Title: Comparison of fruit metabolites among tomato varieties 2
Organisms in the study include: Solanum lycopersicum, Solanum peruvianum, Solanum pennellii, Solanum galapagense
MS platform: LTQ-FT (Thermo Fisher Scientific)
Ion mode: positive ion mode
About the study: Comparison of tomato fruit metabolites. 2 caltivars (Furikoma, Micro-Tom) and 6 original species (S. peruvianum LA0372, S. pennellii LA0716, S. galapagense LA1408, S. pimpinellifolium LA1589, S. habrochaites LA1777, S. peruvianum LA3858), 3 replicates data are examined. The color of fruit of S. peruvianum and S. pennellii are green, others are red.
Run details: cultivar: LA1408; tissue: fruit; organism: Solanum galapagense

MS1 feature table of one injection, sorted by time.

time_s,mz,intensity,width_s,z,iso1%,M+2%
2120,143.118,1.2e4,21,-,-,-
2120,380.042,8.2e3,23,-,-,-
2124,810.377,1.4e4,12,-,-,-
2124,198.185,1.1e4,39,-,-,-
2124,612.209,7.1e3,14,-,-,-
2126,377.041,7.9e4,32,-,-,-
2126,142.098,3.6e4,9,-,-,-
2128,379.038,8.5e4,27,-,-,-
2128,249.206,4.5e4,37,-,-,-
2128,253.086,4.4e4,36,-,-,-
2128,377.032,6.6e3,16,-,-,-
2129,814.560,9.5e3,21,-,-,-
2129,207.159,8.7e3,11,-,-,-
2129,755.567,8.6e3,28,-,-,-
2131,559.124,2.8e4,10,-,-,-
2131,382.029,1.7e4,14,-,-,-
2131,540.939,1.6e4,17,-,-,-
2133,224.186,1.2e4,80,-,-,-
2133,780.537,1.1e4,29,-,-,-
2133,545.944,9.3e3,21,-,-,-
2135,1101.661,1.2e4,54,1,60,-
2135,609.311,6.3e3,26,-,-,-
2136,810.434,1.6e4,95,-,-,-
2140,295.227,6.1e4,14,1,22,-
2140,1118.686,7.9e3,66,-,-,-
2140,294.264,6.9e3,30,-,-,-
2141,541.615,1.3e4,9,-,-,-
2141,343.266,7.8e3,27,-,-,-
2141,235.188,4.9e3,17,-,-,-
2143,541.281,3.8e4,72,-,-,-
2143,142.098,3.4e4,22,-,-,-
2143,810.900,3.1e4,68,-,-,-
2143,330.264,2.6e4,15,-,-,-
2143,833.520,7.6e3,17,-,-,-
2143,280.248,7.0e3,15,-,-,-
2145,379.039,8.3e4,32,-,-,-
2145,1120.731,9.0e3,30,-,-,-
2145,377.047,7.8e3,17,-,-,-
2147,449.254,2.2e4,7,-,-,-
2147,1123.642,8.9e3,45,-,-,-
